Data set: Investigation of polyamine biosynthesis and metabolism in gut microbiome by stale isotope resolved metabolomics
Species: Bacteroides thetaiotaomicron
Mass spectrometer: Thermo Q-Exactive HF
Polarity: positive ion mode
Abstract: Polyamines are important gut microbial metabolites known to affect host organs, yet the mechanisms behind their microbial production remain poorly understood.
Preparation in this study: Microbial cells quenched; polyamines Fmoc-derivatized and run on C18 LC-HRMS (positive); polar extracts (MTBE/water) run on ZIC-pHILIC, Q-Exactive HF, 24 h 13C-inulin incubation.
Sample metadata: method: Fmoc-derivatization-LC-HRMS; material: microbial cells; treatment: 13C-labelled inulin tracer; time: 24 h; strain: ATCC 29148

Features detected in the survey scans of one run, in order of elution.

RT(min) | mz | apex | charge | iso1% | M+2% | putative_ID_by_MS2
5.85 | 353.1972 | 9.9e6 | 1 | 22 | - | C20H25N4O2+
5.90 | 158.0029 | 2.6e7 | - | - | - |
5.90 | 227.1754 | 1.4e7 | 1 | 14 | - | C12H23N2O2+
5.92 | 99.5316 | 1.1e7 | - | - | - |
5.92 | 264.2323 | 1.0e7 | 1 | 20 | 2 | C17H30NO+
5.92 | 219.1744 | 8.3e6 | 1 | 18 | - | C15H23O+
5.93 | 261.1598 | 1.1e7 | 1 | 16 | 2 |
5.93 | 130.0081 | 9.5e6 | - | - | - |
5.98 | 99.5316 | 9.7e6 | - | - | - |
6.02 | 102.0134 | 8.1e6 | - | - | - |
6.04 | 99.5316 | 1.0e7 | - | - | - |
6.04 | 90.5264 | 9.9e6 | - | - | - |
6.10 | 90.5263 | 1.2e7 | - | - | - |
6.10 | 130.0081 | 1.0e7 | - | - | - |
6.12 | 369.1809 | 3.6e7 | 1 | 24 | 4 | C21H25N2O4+
6.15 | 90.5264 | 1.1e7 | - | - | - |
6.16 | 398.3416 | 1.5e8 | 1 | 29 | 5 |
6.18 | 158.0029 | 3.0e7 | - | - | - |
6.20 | 120.0238 | 1.5e7 | - | - | - |
6.25 | 90.5264 | 1.1e7 | - | - | - |
6.25 | 102.0135 | 8.3e6 | 1 | 3 | - |
6.28 | 120.0238 | 1.4e7 | - | - | - |
6.28 | 130.0081 | 1.0e7 | 1 | 4 | - |
6.30 | 158.0029 | 2.8e7 | 1 | 5 | - |
6.33 | 90.5264 | 1.4e7 | - | - | - |
6.33 | 99.5316 | 1.1e7 | - | - | - |
6.39 | 130.0081 | 9.3e6 | - | - | - |
6.61 | 99.5316 | 1.1e7 | - | - | - |
6.63 | 158.0030 | 2.6e7 | - | - | - |
6.69 | 143.0396 | 3.8e7 | 1 | 4 | 1 |
6.69 | 130.0081 | 1.0e7 | - | - | - |
6.71 | 158.0029 | 2.5e7 | - | - | - |
6.72 | 190.0863 | 1.2e7 | - | - | - | C11H12NO2+
6.72 | 90.5264 | 1.1e7 | - | - | - |
6.77 | 274.2740 | 1.0e8 | 1 | 17 | 1 |
6.77 | 90.5264 | 1.3e7 | - | - | - |
6.78 | 99.5316 | 1.1e7 | - | - | - |
6.82 | 318.3003 | 3.5e7 | 1 | 19 | 2 |
6.82 | 130.0081 | 8.5e6 | - | - | - |
6.88 | 158.0029 | 2.5e7 | - | - | - |
6.91 | 398.1711 | 3.2e7 | 1 | 24 | 4 |
6.91 | 99.5316 | 1.1e7 | - | - | - |
6.91 | 290.2690 | 9.2e6 | 1 | 19 | 2 |
6.91 | 130.0081 | 8.8e6 | - | - | - |
6.95 | 130.0081 | 8.6e6 | - | - | - |
7.03 | 99.5316 | 1.1e7 | - | - | - |
7.06 | 130.0081 | 8.1e6 | - | - | - |
7.08 | 434.1711 | 4.0e7 | 1 | 27 | 4 |
7.12 | 452.2180 | 9.5e6 | 1 | 27 | - |
7.15 | 288.2897 | 4.9e7 | 1 | 18 | 2 |
7.16 | 408.1918 | 2.6e7 | 1 | 26 | - | C23H26N3O4+
7.19 | 656.2570 | 4.7e7 | 1 | 43 | 35 |
7.19 | 99.5316 | 9.3e6 | - | - | - |
7.19 | 363.6139 | 8.7e6 | 2 | 43 | - |
7.20 | 347.6057 | 1.2e7 | 2 | 39 | - |
7.25 | 158.0029 | 1.9e7 | - | - | - |
7.28 | 397.1758 | 3.8e7 | 1 | 23 | 6 |
7.38 | 99.5316 | 1.1e7 | - | - | - |
7.41 | 422.2073 | 4.4e7 | 1 | 25 | 4 |
7.41 | 226.1186 | 9.1e6 | - | - | - |
7.41 | 251.0941 | 8.9e6 | 2 | 32 | - |
7.42 | 90.5264 | 1.3e7 | - | - | - |
7.44 | 158.0029 | 1.9e7 | - | - | - |
7.51 | 158.0029 | 2.0e7 | - | - | - |
7.51 | 354.1811 | 1.2e7 | 1 | 21 | 3 |
7.51 | 120.0238 | 8.6e6 | - | - | - |
7.53 | 99.5315 | 1.2e7 | - | - | - |
7.54 | 302.3053 | 5.2e7 | 1 | 19 | 2 |
7.55 | 590.3013 | 4.1e7 | 1 | 45 | 14 |
7.55 | 346.3315 | 1.4e7 | - | - | - |
7.55 | 514.2337 | 1.1e7 | 1 | 34 | 8 |
7.60 | 120.0238 | 8.3e6 | - | - | - |
7.61 | 158.0029 | 1.9e7 | - | - | - |
7.67 | 90.5264 | 1.3e7 | - | - | - |
7.67 | 99.5316 | 1.2e7 | - | - | - |
7.71 | 290.2874 | 1.1e7 | 1 | 29 | - |
7.71 | 292.2941 | 8.7e6 | 1 | 23 | - |
7.73 | 99.5315 | 1.1e7 | - | - | - |
7.73 | 602.3012 | 9.3e6 | 1 | 44 | 14 |
7.74 | 288.2808 | 1.1e7 | - | - | - |
7.74 | 286.2740 | 9.6e6 | 1 | 29 | - |
7.80 | 411.1913 | 2.4e7 | - | - | - | C23H27N2O5+
7.82 | 395.1601 | 1.8e7 | 1 | 24 | 2 |
7.85 | 157.0972 | 1.6e7 | - | - | - |
7.85 | 198.0493 | 1.1e7 | - | - | - |
7.86 | 359.1349 | 8.1e6 | 1 | 20 | - |
7.91 | 337.1545 | 5.9e7 | 1 | 22 | 2 |
7.91 | 316.3210 | 3.3e7 | 1 | 22 | - | C19H42NO2+
7.92 | 115.0868 | 1.2e7 | - | - | - |
7.92 | 78.0192 | 8.6e6 | - | - | - |
7.93 | 131.1180 | 9.5e6 | 1 | 13 | - | C6H14N2O [M+H]+
7.93 | 116.0345 | 8.9e6 | 1 | 6 | - |
7.94 | 378.0947 | 1.7e7 | 1 | 22 | - |
7.94 | 552.6390 | 1.4e7 | 2 | 64 | - |
7.94 | 377.1746 | 1.1e7 | 1 | 21 | - |
7.95 | 353.1858 | 3.5e8 | 1 | 25 | - | C21H25N2O3+
7.95 | 448.2230 | 1.8e8 | 1 | 29 | - | C26H30N3O4+
7.95 | 157.0972 | 9.6e7 | 1 | 10 | 12 |
7.95 | 375.1678 | 8.0e7 | - | - | - |
7.95 | 356.1127 | 6.0e7 | 1 | 20 | 2 |
